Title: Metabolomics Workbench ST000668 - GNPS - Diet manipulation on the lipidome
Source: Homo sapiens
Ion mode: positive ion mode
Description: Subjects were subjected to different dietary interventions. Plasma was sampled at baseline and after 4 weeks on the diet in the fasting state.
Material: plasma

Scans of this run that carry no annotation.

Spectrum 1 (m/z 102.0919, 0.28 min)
60.0427 ... 100, 60.0793 ... 22

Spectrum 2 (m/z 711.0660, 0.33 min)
177.0320 ... 14, 179.0289 ... 9, 283.0319 ... 10, 285.0290 ... 14, 287.0255 ... 3, 336.0327 ... 51, 338.0298 ... 100, 340.0266 ... 35, 389.0321 ... 3, 391.0291 ... 8, 393.0260 ... 4, 442.0316 ... 5, 444.0292 ... 22, 446.0257 ... 16, 495.0310 ... 2, 497.0284 ... 9, 499.0257 ... 9, 551.0274 ... 1, 552.0262 ... 1, 605.0225 ... 1, 658.0250 ... 3

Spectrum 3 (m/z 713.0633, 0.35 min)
177.0430 ... 11, 179.0399 ... 12, 283.0483 ... 7, 285.0461 ... 15, 287.0430 ... 9, 336.0526 ... 27, 338.0501 ... 100, 340.0470 ... 80, 342.0435 ... 14, 391.0520 ... 10, 393.0491 ... 11, 395.0461 ... 3, 444.0558 ... 20, 446.0529 ... 34, 448.0495 ... 14, 497.0586 ... 7, 499.0556 ... 17, 501.0521 ... 10, 552.0585 ... 5, 553.0574 ... 4, 660.0610 ... 4, 713.0642 ... 17

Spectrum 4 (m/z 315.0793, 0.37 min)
112.8923 ... 1, 114.8939 ... 4, 150.9761 ... 6, 150.9934 ... 2, 162.1128 ... 13, 186.9948 ... 100, 202.9697 ... 3, 203.0540 ... 7, 203.0717 ... 1, 268.1453 ... 2, 268.9975 ... 44

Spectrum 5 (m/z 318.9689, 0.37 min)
80.9461 ... 2, 96.9226 ... 17, 112.8971 ... 4, 120.9659 ... 2, 135.0026 ... 4, 136.9398 ... 20, 138.9375 ... 44, 150.9768 ... 8, 162.1124 ... 13, 178.9250 ... 2, 186.8294 ... 2, 186.9946 ... 100, 202.9701 ... 6, 203.0531 ... 10, 218.9432 ... 5, 220.9389 ... 10, 236.8810 ... 14, 236.9149 ... 7, 244.9531 ... 2, 260.9249 ... 7, 268.9992 ... 47, 314.9878 ... 3

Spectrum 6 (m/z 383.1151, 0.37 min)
112.8938 ... 1, 120.9654 ... 13, 136.9402 ... 100, 138.9376 ... 4, 150.9783 ... 1, 162.1127 ... 2, 186.9946 ... 28, 202.9686 ... 43, 203.0526 ... 4, 218.9429 ... 89, 220.9406 ... 5, 236.8825 ... 6, 236.9137 ... 3, 244.9572 ... 1, 260.9289 ... 5, 268.9980 ... 19, 284.8091 ... 1, 284.9716 ... 62, 300.9461 ... 99, 318.8844 ... 1, 318.9170 ... 3, 319.1678 ... 1

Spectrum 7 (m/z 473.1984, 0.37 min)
112.8955 ... 33, 136.9405 ... 22, 186.9960 ... 11, 202.9683 ... 41, 203.0556 ... 3, 210.8705 ... 4, 218.7987 ... 2, 218.9425 ... 83, 234.9147 ... 4, 236.8826 ... 4, 236.9153 ... 2, 268.9989 ... 10, 276.9004 ... 5, 284.9710 ... 64, 292.8755 ... 62, 300.9454 ... 100, 308.8487 ... 6, 316.9227 ... 7, 374.8806 ... 5, 382.9493 ... 38, 383.3277 ... 3, 412.9574 ... 2

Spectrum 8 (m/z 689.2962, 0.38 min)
114.8915 ... 6, 136.9391 ... 11, 186.9942 ... 12, 202.9691 ... 27, 210.8727 ... 5, 218.9417 ... 69, 234.9156 ... 7, 268.9973 ... 10, 276.9026 ... 9, 278.9023 ... 6, 284.9719 ... 54, 292.8758 ... 100, 300.9458 ... 93, 308.8488 ... 6, 316.9202 ... 7, 382.9469 ... 35, 412.9689 ... 7, 472.8516 ... 16, 473.1688 ... 10, 508.7652 ... 6, 524.9034 ... 9, 689.2899 ... 12

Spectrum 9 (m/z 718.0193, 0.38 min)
136.9390 ... 8, 202.9691 ... 20, 218.9425 ... 55, 234.9154 ... 15, 268.9958 ... 7, 276.9023 ... 9, 278.8983 ... 12, 284.9722 ... 43, 292.8740 ... 100, 294.8728 ... 9, 300.9457 ... 77, 308.8503 ... 9, 316.9196 ... 20, 382.9495 ... 31, 472.8519 ... 22, 473.1629 ... 8, 480.9269 ... 9, 496.8993 ... 9, 524.9069 ... 15, 578.9015 ... 7, 689.2661 ... 43, 689.3113 ... 12

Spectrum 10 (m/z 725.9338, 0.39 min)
136.9397 ... 28, 218.9430 ... 57, 234.9168 ... 50, 276.8982 ... 16, 278.8983 ... 15, 284.9701 ... 36, 292.8744 ... 96, 294.8732 ... 30, 300.9451 ... 100, 316.9182 ... 74, 332.8917 ... 31, 382.9463 ... 37, 398.9204 ... 20, 472.8556 ... 37, 480.9217 ... 26, 496.8918 ... 23, 512.8730 ... 14, 530.8215 ... 15, 578.9034 ... 18, 594.8741 ... 14, 689.2673 ... 22, 718.3661 ... 34

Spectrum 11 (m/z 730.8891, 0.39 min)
136.9398 ... 33, 218.9431 ... 57, 234.9163 ... 72, 292.8738 ... 100, 294.8727 ... 68, 300.9450 ... 59, 308.8508 ... 21, 316.9188 ... 96, 332.8945 ... 64, 414.8937 ... 30, 452.8019 ... 23, 472.8534 ... 34, 480.9238 ... 33, 496.8973 ... 46, 512.8716 ... 22, 550.7854 ... 32, 572.8215 ... 23, 578.9011 ... 31, 594.8734 ... 27, 632.7792 ... 21, 689.2739 ... 28, 718.3715 ... 31

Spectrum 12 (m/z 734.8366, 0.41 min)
136.9393 ... 16, 218.9417 ... 40, 234.9155 ... 39, 292.8743 ... 100, 300.9445 ... 30, 308.8500 ... 16, 316.9191 ... 95, 332.8918 ... 23, 390.8518 ... 12, 398.9188 ... 27, 456.8801 ... 19, 471.1617 ... 13, 472.8520 ... 56, 488.8239 ... 24, 496.8966 ... 61, 538.8783 ... 12, 554.8583 ... 21, 570.8307 ... 59, 578.8994 ... 13, 638.8571 ... 19, 668.8074 ... 37, 734.8367 ... 41

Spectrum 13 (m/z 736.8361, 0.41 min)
218.9423 ... 39, 234.9165 ... 36, 276.8995 ... 21, 292.8754 ... 100, 294.8715 ... 31, 300.9441 ... 32, 316.9194 ... 87, 332.8940 ... 25, 398.9239 ... 29, 456.8795 ... 25, 472.8536 ... 49, 480.9230 ... 22, 496.8989 ... 55, 538.8848 ... 19, 554.8599 ... 30, 556.8562 ... 26, 570.8295 ... 47, 578.8988 ... 19, 636.8535 ... 19, 668.7984 ... 28, 734.8329 ... 35, 736.8339 ... 38

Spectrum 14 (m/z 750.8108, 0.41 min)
218.9423 ... 29, 234.9162 ... 24, 292.8734 ... 100, 294.8708 ... 27, 300.9452 ... 21, 308.8467 ... 16, 316.9187 ... 62, 332.8922 ... 22, 398.9201 ... 22, 456.8775 ... 22, 472.8536 ... 59, 496.8954 ... 31, 538.8836 ... 16, 554.8571 ... 33, 556.8522 ... 20, 570.8311 ... 55, 578.8976 ... 18, 652.8303 ... 16, 668.8024 ... 19, 734.8375 ... 34, 736.8379 ... 29, 750.8054 ... 45

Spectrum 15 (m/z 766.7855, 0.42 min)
218.9420 ... 20, 234.9164 ... 30, 292.8741 ... 100, 300.9462 ... 19, 308.8488 ... 21, 316.9185 ... 58, 332.8925 ... 20, 414.8964 ... 16, 456.8828 ... 20, 472.8555 ... 60, 480.9201 ... 18, 488.8280 ... 34, 496.8990 ... 31, 554.8535 ... 27, 570.8285 ... 72, 586.8054 ... 26, 652.8340 ... 18, 668.8055 ... 34, 734.8352 ... 22, 736.8326 ... 18, 750.8112 ... 39, 766.7829 ... 37

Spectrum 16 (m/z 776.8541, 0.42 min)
218.9414 ... 27, 234.9152 ... 27, 292.8750 ... 69, 300.9467 ... 29, 316.9195 ... 73, 318.9179 ... 39, 332.8942 ... 25, 472.8526 ... 38, 480.9248 ... 26, 496.8967 ... 47, 498.8987 ... 37, 570.8287 ... 50, 578.9006 ... 28, 580.8986 ... 42, 586.8030 ... 27, 594.8757 ... 29, 596.8751 ... 47, 668.8058 ... 25, 678.8750 ... 25, 750.8061 ... 26, 766.7802 ... 34, 776.8518 ... 100

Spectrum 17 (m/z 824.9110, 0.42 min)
218.9425 ... 37, 234.9166 ... 36, 292.8736 ... 31, 300.9452 ... 48, 316.9187 ... 85, 318.9194 ... 51, 332.8945 ... 32, 398.9214 ... 34, 472.8546 ... 29, 480.9246 ... 34, 496.8970 ... 46, 498.8971 ... 53, 562.9232 ... 27, 570.8295 ... 41, 578.9018 ... 33, 580.8993 ... 41, 594.8791 ... 31, 596.8695 ... 64, 678.8766 ... 27, 766.7868 ... 26, 776.8499 ... 100, 824.9130 ... 59

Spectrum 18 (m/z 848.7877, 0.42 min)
218.9423 ... 40, 234.9169 ... 34, 292.8749 ... 52, 300.9468 ... 58, 316.9192 ... 100, 318.9183 ... 35, 332.8932 ... 46, 464.9510 ... 33, 472.8538 ... 39, 480.9263 ... 61, 496.9009 ... 37, 498.8953 ... 43, 562.9265 ... 41, 570.8323 ... 73, 578.8966 ... 43, 586.8069 ... 31, 596.8779 ... 35, 668.8075 ... 34, 750.8071 ... 40, 776.8535 ... 78, 824.9130 ... 65, 848.7834 ... 42

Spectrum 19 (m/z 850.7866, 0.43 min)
234.9172 ... 42, 292.8741 ... 79, 300.9451 ... 59, 316.9199 ... 100, 332.8940 ... 51, 464.9564 ... 36, 472.8554 ... 85, 480.9221 ... 38, 488.8286 ... 36, 496.9002 ... 65, 498.8973 ... 35, 562.9308 ... 45, 570.8270 ... 68, 578.9030 ... 43, 580.8984 ... 36, 596.8729 ... 56, 652.8324 ... 36, 750.8092 ... 50, 776.8538 ... 93, 824.9092 ... 86, 848.7899 ... 80, 850.7780 ... 85

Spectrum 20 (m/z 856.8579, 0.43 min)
218.9419 ... 20, 234.9161 ... 19, 292.8744 ... 24, 300.9459 ... 33, 316.9188 ... 73, 332.8935 ... 17, 398.9218 ... 26, 472.8553 ... 23, 480.9233 ... 41, 496.8966 ... 48, 562.9293 ... 25, 570.8260 ... 24, 578.8987 ... 60, 594.8729 ... 29, 660.9088 ... 30, 676.8754 ... 33, 758.8780 ... 38, 776.8515 ... 28, 824.9135 ... 24, 848.7850 ... 25, 850.7880 ... 27, 856.8563 ... 100

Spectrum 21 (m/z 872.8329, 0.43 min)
218.9433 ... 24, 234.9164 ... 24, 300.9459 ... 39, 316.9204 ... 91, 332.8939 ... 31, 398.9232 ... 30, 414.8941 ... 28, 480.9249 ... 54, 496.8993 ... 91, 512.8721 ... 22, 562.9267 ... 22, 578.9020 ... 85, 594.8722 ... 100, 660.9037 ... 23, 676.8768 ... 57, 692.8493 ... 24, 758.8806 ... 27, 774.8550 ... 43, 776.8439 ... 14, 850.7922 ... 13, 856.8563 ... 88, 872.8315 ... 75

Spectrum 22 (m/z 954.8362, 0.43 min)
218.9408 ... 19, 234.9159 ... 26, 300.9439 ... 32, 316.9185 ... 100, 332.8935 ... 30, 398.9237 ... 40, 414.8966 ... 39, 480.9278 ... 59, 496.8975 ... 95, 512.8719 ... 32, 562.9313 ... 16, 578.9000 ... 94, 594.8751 ... 93, 610.8462 ... 17, 660.9067 ... 19, 676.8777 ... 56, 692.8519 ... 24, 758.8790 ... 47, 774.8530 ... 59, 856.8571 ... 73, 872.8293 ... 84, 954.8279 ... 65

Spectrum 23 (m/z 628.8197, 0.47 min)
136.9397 ... 8, 176.8752 ... 25, 218.9426 ... 49, 234.9143 ... 94, 284.9761 ... 16, 300.9443 ... 31, 316.9182 ... 100, 316.9390 ... 13, 332.8921 ... 79, 334.8896 ... 10, 382.9471 ... 13, 398.9279 ... 10, 414.8934 ... 48, 425.1292 ... 25, 431.1801 ... 8, 444.9173 ... 9, 464.9680 ... 8, 465.2597 ... 47, 480.9236 ... 19, 512.8694 ... 44, 528.9822 ... 9, 611.3205 ... 11

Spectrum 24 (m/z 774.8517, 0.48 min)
136.9403 ... 11, 176.8768 ... 14, 218.9428 ... 32, 234.9171 ... 44, 284.9709 ... 11, 300.9472 ... 30, 316.9213 ... 100, 332.8927 ... 55, 398.9160 ... 13, 414.8977 ... 20, 425.1335 ... 34, 426.1443 ... 17, 427.1402 ... 22, 465.2662 ... 40, 480.9255 ... 40, 512.8611 ... 13, 512.8817 ... 32, 562.9320 ... 29, 578.8960 ... 21, 610.8507 ... 23, 660.8998 ... 28, 677.2284 ... 20

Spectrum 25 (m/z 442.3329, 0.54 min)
59.0518 ... 1, 117.0900 ... 1, 119.0853 ... 19, 129.0541 ... 1, 133.0635 ... 1, 135.0802 ... 24, 147.0635 ... 2, 175.1317 ... 2, 281.1372 ... 10, 295.1150 ... 1, 387.1780 ... 5, 388.1819 ... 1, 397.1967 ... 1, 405.2228 ... 1, 409.1630 ... 5, 415.2097 ... 100, 425.3087 ... 4, 432.2360 ... 19, 442.3358 ... 4

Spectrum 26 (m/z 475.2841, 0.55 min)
59.0626 ... 5, 60.0833 ... 1, 88.1131 ... 3, 89.1157 ... 1, 119.0859 ... 2, 120.0873 ... 1, 135.0819 ... 2, 281.1366 ... 6, 295.1158 ... 2, 376.9273 ... 2, 387.1781 ... 3, 397.1991 ... 1, 415.2087 ... 86, 425.3038 ... 1, 432.2348 ... 6, 442.3373 ... 3, 458.7942 ... 3, 460.2677 ... 93, 473.1974 ... 2, 473.2624 ... 100, 473.3344 ... 2, 475.2777 ... 14

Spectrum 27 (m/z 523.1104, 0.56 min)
415.2083 ... 3, 425.1347 ... 7, 460.2676 ... 3, 473.2634 ... 3, 475.2780 ... 1, 483.3496 ... 7, 500.3756 ... 11, 521.3066 ... 100

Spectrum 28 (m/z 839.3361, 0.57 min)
425.1353 ... 33, 453.1658 ... 100, 521.3070 ... 4, 523.3070 ... 1, 839.3376 ... 16

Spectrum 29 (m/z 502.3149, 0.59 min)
88.1130 ... 39, 437.1913 ... 100, 502.3127 ... 53

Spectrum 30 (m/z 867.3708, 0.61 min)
437.1905 ... 2, 451.7202 ... 6, 452.9221 ... 1, 453.1637 ... 100, 454.0565 ... 14, 454.0765 ... 8, 454.2424 ... 8, 454.2879 ... 2, 454.3761 ... 11, 454.4076 ... 11, 454.5522 ... 29, 454.7188 ... 22, 454.8783 ... 19, 455.0548 ... 11, 455.1922 ... 1, 455.3779 ... 1, 851.3917 ... 1, 867.3631 ... 36
